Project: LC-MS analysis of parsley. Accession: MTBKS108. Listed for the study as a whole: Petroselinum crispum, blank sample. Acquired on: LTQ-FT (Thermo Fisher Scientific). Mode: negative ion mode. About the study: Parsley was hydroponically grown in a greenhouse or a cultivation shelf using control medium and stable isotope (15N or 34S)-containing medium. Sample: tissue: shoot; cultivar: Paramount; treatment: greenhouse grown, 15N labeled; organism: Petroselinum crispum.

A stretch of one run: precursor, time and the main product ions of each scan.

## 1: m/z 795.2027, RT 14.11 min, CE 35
[
605.296(100.0)
777.388(74.9)
731.195(58.1)
291.158(56.5)
714.970(52.4)
705.254(52.0)
443.115(40.3)
615.596(36.9)
735.089(29.4)
633.335(28.1)
347.025(27.2)
645.221(23.4)
659.100(20.9)
661.514(20.2)
603.510(19.0)
750.069(17.9)
381.279(15.7)
503.161(15.5)
]

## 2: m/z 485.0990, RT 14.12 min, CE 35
[
351.001(100.0)
309.174(51.8)
397.072(23.0)
467.188(20.6)
341.108(18.0)
319.266(6.3)
174.858(5.9)
274.991(4.0)
]

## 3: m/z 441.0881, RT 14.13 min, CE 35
[
397.189(100.0)
379.162(95.7)
175.033(48.2)
192.953(19.1)
264.744(9.7)
]

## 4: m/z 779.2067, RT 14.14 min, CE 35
[
749.062(100.0)
351.105(98.8)
547.005(59.3)
739.354(48.1)
605.051(35.4)
738.432(28.9)
567.428(23.3)
645.309(22.8)
619.339(21.8)
331.316(21.8)
643.211(20.2)
427.213(19.9)
558.865(18.5)
677.277(17.8)
653.340(16.5)
431.053(16.4)
359.168(15.7)
603.244(12.9)
]

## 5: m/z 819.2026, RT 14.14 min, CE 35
[
605.228(100.0)
775.388(8.8)
643.159(5.7)
603.529(4.3)
]

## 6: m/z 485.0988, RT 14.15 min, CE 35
[
351.031(100.0)
309.223(69.2)
275.179(32.7)
341.097(32.2)
322.686(17.1)
397.102(15.8)
387.312(14.9)
266.983(12.8)
234.950(9.0)
295.142(8.9)
467.219(7.8)
411.356(7.5)
355.185(7.0)
349.959(6.9)
311.351(6.6)
195.190(6.1)
453.150(5.8)
308.048(5.4)
]

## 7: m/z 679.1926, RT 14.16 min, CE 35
[
545.081(100.0)
661.076(21.8)
503.211(14.7)
337.256(13.4)
351.143(10.3)
295.188(8.4)
271.229(7.2)
355.155(4.4)
633.516(4.2)
]

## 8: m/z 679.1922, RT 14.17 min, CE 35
[
545.191(100.0)
503.130(25.0)
661.484(21.9)
337.029(20.1)
336.148(12.2)
468.256(10.9)
559.186(10.1)
272.868(8.8)
347.279(8.2)
351.159(8.2)
464.736(7.1)
649.339(6.0)
475.122(6.0)
427.062(5.8)
370.206(5.7)
487.028(5.3)
369.305(5.0)
536.858(4.7)
]

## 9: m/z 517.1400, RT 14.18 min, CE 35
[
429.018(100.0)
174.977(53.3)
499.165(20.2)
341.174(15.1)
311.096(12.6)
419.114(11.3)
355.014(11.1)
397.416(8.8)
275.242(5.8)
337.149(5.7)
417.286(4.6)
325.294(4.5)
357.386(4.5)
411.269(4.3)
]

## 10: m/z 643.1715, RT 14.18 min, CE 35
[
625.213(100.0)
539.155(35.3)
479.151(22.5)
302.976(11.5)
497.112(9.8)
321.083(8.4)
301.133(5.0)
]

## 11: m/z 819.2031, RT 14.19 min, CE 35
[
605.232(100.0)
642.991(19.4)
801.503(7.4)
477.243(4.6)
459.254(4.2)
]

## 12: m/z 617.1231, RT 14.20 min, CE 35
[
309.089(100.0)
275.107(39.5)
340.960(36.4)
487.045(35.3)
307.038(19.4)
599.042(16.0)
257.191(14.3)
351.177(8.3)
291.087(4.5)
]

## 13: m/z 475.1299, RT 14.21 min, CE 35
[
457.413(100.0)
385.123(93.4)
395.296(48.0)
281.161(28.9)
248.989(24.1)
339.320(23.1)
327.239(23.1)
295.156(21.4)
347.085(21.3)
175.111(20.6)
291.132(18.5)
431.038(16.8)
359.223(15.9)
414.904(13.3)
297.282(13.2)
455.141(13.2)
439.347(12.5)
163.971(11.1)
]

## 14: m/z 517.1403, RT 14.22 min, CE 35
[
429.039(100.0)
473.099(23.3)
174.950(23.0)
497.470(22.1)
340.816(19.6)
499.408(16.7)
427.136(15.4)
308.347(13.1)
439.161(9.3)
269.189(8.9)
369.223(8.5)
373.142(8.2)
381.177(7.0)
471.203(7.0)
481.226(6.5)
487.102(5.5)
309.055(4.7)
]

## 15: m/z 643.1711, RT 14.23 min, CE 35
[
625.128(100.0)
539.155(39.5)
479.239(22.7)
303.088(11.9)
497.159(11.6)
321.114(7.0)
437.167(6.2)
]

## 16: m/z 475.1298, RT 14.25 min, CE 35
[
457.168(100.0)
385.153(13.6)
439.430(10.4)
347.181(10.4)
164.958(8.7)
357.205(7.3)
337.327(6.6)
366.823(6.6)
459.254(6.0)
281.324(5.8)
395.229(5.6)
175.016(4.3)
415.273(4.3)
351.132(4.1)
]

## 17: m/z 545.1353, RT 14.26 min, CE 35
[
203.056(100.0)
431.133(52.5)
333.148(36.4)
413.178(27.0)
273.027(18.9)
351.014(18.4)
368.872(7.0)
485.478(5.4)
411.076(4.1)
]

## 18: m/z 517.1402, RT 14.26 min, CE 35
[
429.076(100.0)
499.375(31.2)
419.427(14.7)
325.065(12.8)
397.389(11.0)
337.096(10.4)
481.160(10.1)
245.036(9.2)
355.115(8.6)
411.017(7.9)
322.163(6.5)
212.877(5.8)
156.991(5.4)
383.047(5.4)
438.760(5.1)
395.346(4.4)
]

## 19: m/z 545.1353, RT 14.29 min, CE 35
[
202.960(100.0)
333.107(21.9)
351.108(20.7)
431.050(16.4)
413.208(14.2)
273.053(6.1)
]

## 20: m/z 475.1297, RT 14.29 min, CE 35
[
457.097(100.0)
337.202(30.4)
385.187(28.4)
281.068(22.9)
415.202(13.0)
439.107(11.8)
165.079(10.9)
447.371(9.5)
355.292(8.5)
347.087(6.5)
431.377(6.5)
]

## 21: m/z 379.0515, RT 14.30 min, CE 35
[
319.074(100.0)
361.108(63.5)
341.187(55.2)
193.147(29.8)
202.979(25.5)
263.214(21.3)
335.182(16.9)
132.918(15.6)
343.185(15.4)
205.113(11.5)
246.766(11.2)
257.207(9.2)
288.935(8.4)
174.788(7.9)
344.996(7.7)
317.175(7.5)
334.203(7.2)
305.253(6.9)
]

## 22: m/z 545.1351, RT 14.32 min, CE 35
[
202.950(100.0)
333.127(9.2)
412.968(8.3)
431.094(6.7)
351.073(6.5)
]

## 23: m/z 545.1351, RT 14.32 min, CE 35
[
203.018(100.0)
203.975(94.6)
333.064(47.4)
431.139(45.9)
352.039(35.2)
412.080(30.5)
501.883(28.3)
333.954(22.5)
503.259(21.7)
527.276(18.4)
484.417(18.4)
209.131(17.0)
413.221(15.7)
341.753(11.7)
158.979(11.3)
414.030(10.5)
448.326(10.2)
510.124(10.1)
]

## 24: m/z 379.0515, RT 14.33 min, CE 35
[
319.025(100.0)
341.172(84.8)
335.131(81.1)
202.992(76.9)
361.154(64.3)
133.076(41.9)
343.120(33.5)
207.054(23.0)
193.180(16.9)
317.252(10.6)
332.953(9.7)
304.855(9.4)
273.243(7.7)
265.031(6.5)
256.746(5.9)
216.981(5.0)
241.058(4.5)
288.922(4.3)
]

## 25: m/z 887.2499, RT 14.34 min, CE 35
[
645.161(100.0)
683.144(11.6)
544.961(4.8)
585.543(4.3)
642.148(4.0)
]

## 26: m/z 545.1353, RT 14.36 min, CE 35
[
430.997(100.0)
203.024(87.9)
204.012(33.6)
412.825(29.1)
351.142(27.7)
333.240(25.0)
272.982(18.1)
484.987(17.8)
334.211(15.3)
447.966(13.5)
352.040(12.3)
175.039(11.2)
416.477(10.8)
353.324(10.2)
316.120(10.2)
303.199(8.5)
373.146(7.5)
399.987(7.0)
]

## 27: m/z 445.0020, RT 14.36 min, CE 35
[
203.052(100.0)
]

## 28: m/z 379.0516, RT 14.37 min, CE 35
[
319.005(100.0)
341.136(75.5)
361.159(54.0)
203.041(40.4)
335.210(39.1)
133.068(29.9)
342.947(24.0)
226.915(13.0)
291.147(11.3)
193.050(10.7)
216.938(10.5)
229.144(8.0)
317.072(6.9)
299.228(5.9)
263.186(5.7)
205.043(5.1)
305.076(5.0)
274.866(4.8)
]

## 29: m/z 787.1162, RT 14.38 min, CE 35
[
445.139(100.0)
426.874(39.4)
521.002(9.8)
583.068(7.8)
768.727(7.0)
688.810(6.7)
478.116(6.0)
698.424(5.5)
601.104(5.4)
241.154(4.5)
]

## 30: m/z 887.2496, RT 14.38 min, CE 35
[
645.259(100.0)
]

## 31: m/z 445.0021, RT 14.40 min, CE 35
[
203.016(100.0)
]

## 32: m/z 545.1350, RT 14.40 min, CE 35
[
203.112(100.0)
204.121(47.4)
499.868(36.2)
503.120(27.1)
430.962(18.0)
351.099(17.9)
447.830(17.7)
432.283(16.7)
527.715(15.4)
412.823(12.6)
460.038(11.6)
528.572(11.6)
485.376(9.1)
227.270(7.2)
374.328(6.9)
493.006(6.7)
273.121(6.7)
414.976(6.3)
]

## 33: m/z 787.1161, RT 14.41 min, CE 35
[
445.028(100.0)
426.950(18.8)
314.900(8.1)
769.059(7.3)
583.216(5.5)
574.987(4.4)
]

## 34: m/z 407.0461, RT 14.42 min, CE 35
[
203.053(100.0)
389.162(31.1)
309.242(21.4)
345.208(14.6)
287.150(6.3)
277.139(6.3)
259.142(6.1)
304.869(5.4)
232.834(4.9)
257.225(4.6)
275.197(4.5)
347.092(4.2)
]

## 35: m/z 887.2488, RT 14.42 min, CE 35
[
645.301(100.0)
683.018(9.8)
643.190(4.0)
]

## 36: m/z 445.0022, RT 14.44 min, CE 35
[
203.085(100.0)
]

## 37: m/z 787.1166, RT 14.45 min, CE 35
[
445.086(100.0)
583.032(13.7)
687.442(7.9)
581.006(6.6)
314.909(6.4)
645.212(6.3)
723.043(6.1)
599.873(5.8)
409.268(5.6)
426.946(4.7)
520.975(4.3)
601.087(4.3)
355.012(4.1)
]

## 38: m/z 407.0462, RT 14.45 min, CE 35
[
203.092(100.0)
389.109(12.0)
330.807(8.2)
303.098(7.2)
259.200(4.3)
286.944(4.2)
]

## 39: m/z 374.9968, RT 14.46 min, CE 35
[
202.989(100.0)
132.972(15.3)
240.924(7.8)
]

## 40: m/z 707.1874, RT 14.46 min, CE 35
[
202.968(100.0)
605.264(16.4)
502.850(13.0)
607.097(12.4)
545.522(6.7)
347.173(6.6)
662.210(5.3)
460.686(4.2)
]

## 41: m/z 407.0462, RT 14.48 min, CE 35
[
203.006(100.0)
309.113(7.5)
291.326(4.9)
389.066(4.6)
301.003(4.5)
]

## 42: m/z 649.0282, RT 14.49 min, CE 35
[
445.040(100.0)
606.277(84.9)
588.162(76.0)
616.146(38.3)
589.383(30.4)
427.081(25.9)
607.244(25.7)
416.094(21.6)
605.366(16.8)
203.064(16.4)
514.980(14.7)
340.998(14.1)
617.271(13.2)
415.172(11.8)
587.003(11.0)
556.338(11.0)
630.180(10.5)
275.179(9.3)
]

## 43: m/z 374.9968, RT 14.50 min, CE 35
[
203.061(100.0)
132.957(17.6)
241.110(6.9)
]

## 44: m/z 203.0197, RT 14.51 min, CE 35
[
96.982(100.0)
140.996(80.7)
115.062(40.0)
68.965(39.4)
184.989(18.1)
86.959(13.9)
158.972(11.0)
129.045(10.0)
72.931(9.5)
112.914(5.0)
79.034(4.3)
117.061(4.2)
]

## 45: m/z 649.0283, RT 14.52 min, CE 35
[
445.045(100.0)
606.236(98.0)
588.156(68.4)
616.252(55.4)
607.227(31.2)
427.042(24.0)
589.188(22.9)
416.218(17.0)
472.342(11.4)
266.132(10.3)
530.240(9.6)
515.010(9.4)
574.297(9.2)
284.208(8.9)
285.238(8.4)
605.107(8.2)
397.227(8.1)
265.086(8.0)
]

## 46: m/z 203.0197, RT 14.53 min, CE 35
[
96.897(100.0)
140.983(85.0)
69.043(39.8)
115.022(38.9)
185.002(16.6)
86.993(12.8)
129.035(10.6)
159.042(10.5)
72.958(8.9)
79.004(4.9)
]

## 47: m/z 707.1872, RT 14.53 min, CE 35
[
203.084(100.0)
499.384(12.4)
503.114(11.0)
573.033(9.5)
364.970(8.2)
560.799(7.6)
661.636(6.5)
662.501(5.8)
603.358(5.4)
460.915(4.3)
371.064(4.0)
]

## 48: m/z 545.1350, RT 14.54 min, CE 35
[
412.986(100.0)
202.996(47.0)
205.028(26.8)
343.171(11.7)
204.189(5.8)
529.119(4.5)
]

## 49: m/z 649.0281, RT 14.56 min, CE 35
[
606.195(100.0)
445.094(84.3)
588.190(72.0)
616.139(71.1)
427.012(33.6)
398.185(27.9)
607.349(24.5)
617.413(13.2)
416.210(12.9)
589.316(11.8)
515.107(9.9)
266.150(9.5)
415.180(8.4)
574.148(7.7)
550.583(7.7)
512.194(7.6)
202.942(7.0)
631.277(6.2)
]

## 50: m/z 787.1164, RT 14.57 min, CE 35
[
446.114(100.0)
652.003(22.8)
241.119(20.3)
427.294(20.3)
428.155(19.1)
584.263(16.5)
769.907(11.4)
770.538(11.1)
546.426(9.6)
242.024(9.6)
382.838(9.5)
638.193(8.1)
699.863(6.5)
]

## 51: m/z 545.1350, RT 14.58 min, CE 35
[
413.036(100.0)
205.097(32.6)
203.141(23.1)
343.020(8.4)
375.094(4.6)
456.928(4.4)
449.001(4.3)
]

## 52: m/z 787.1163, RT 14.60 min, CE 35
[
445.270(100.0)
445.938(78.6)
427.923(63.3)
383.391(51.4)
581.978(21.7)
770.485(21.3)
]

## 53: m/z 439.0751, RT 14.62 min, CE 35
[
305.014(100.0)
421.059(83.0)
259.184(44.5)
390.844(23.6)
309.123(19.2)
298.966(14.7)
340.998(14.4)
191.102(14.3)
270.974(14.0)
347.125(13.9)
402.323(13.7)
360.102(8.4)
209.025(7.7)
255.242(7.3)
277.292(7.2)
317.298(6.8)
257.095(6.5)
313.222(6.4)
]

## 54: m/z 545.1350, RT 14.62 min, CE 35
[
413.022(100.0)
204.980(35.5)
203.139(16.4)
]

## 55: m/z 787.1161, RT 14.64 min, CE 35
[
445.983(100.0)
445.223(33.7)
428.015(25.5)
625.668(24.9)
257.095(14.6)
444.078(11.5)
354.068(8.5)
]

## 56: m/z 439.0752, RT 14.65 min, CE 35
[
305.119(100.0)
421.063(51.1)
259.019(32.4)
395.302(17.4)
310.945(14.8)
361.197(13.9)
309.021(11.7)
315.057(9.0)
402.814(7.0)
343.371(6.7)
365.130(6.2)
309.772(5.3)
202.907(4.8)
387.407(4.7)
]

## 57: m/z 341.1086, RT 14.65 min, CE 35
[
178.901(100.0)
160.965(24.6)
202.920(21.1)
143.041(18.8)
112.916(17.3)
118.989(11.9)
131.035(9.6)
101.016(5.5)
295.143(5.3)
]

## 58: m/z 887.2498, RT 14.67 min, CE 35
[
646.399(100.0)
645.274(34.5)
546.004(19.6)
702.950(17.9)
586.339(9.1)
739.638(9.1)
754.060(7.4)
]

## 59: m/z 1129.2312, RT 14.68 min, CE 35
[
880.953(100.0)
]

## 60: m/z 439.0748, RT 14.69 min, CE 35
[
305.049(100.0)
309.104(23.8)
341.170(22.9)
421.075(15.9)
259.123(11.6)
173.054(7.6)
405.215(6.7)
241.124(6.6)
305.979(6.1)
214.884(5.9)
277.034(5.5)
359.243(4.7)
185.873(4.2)
]
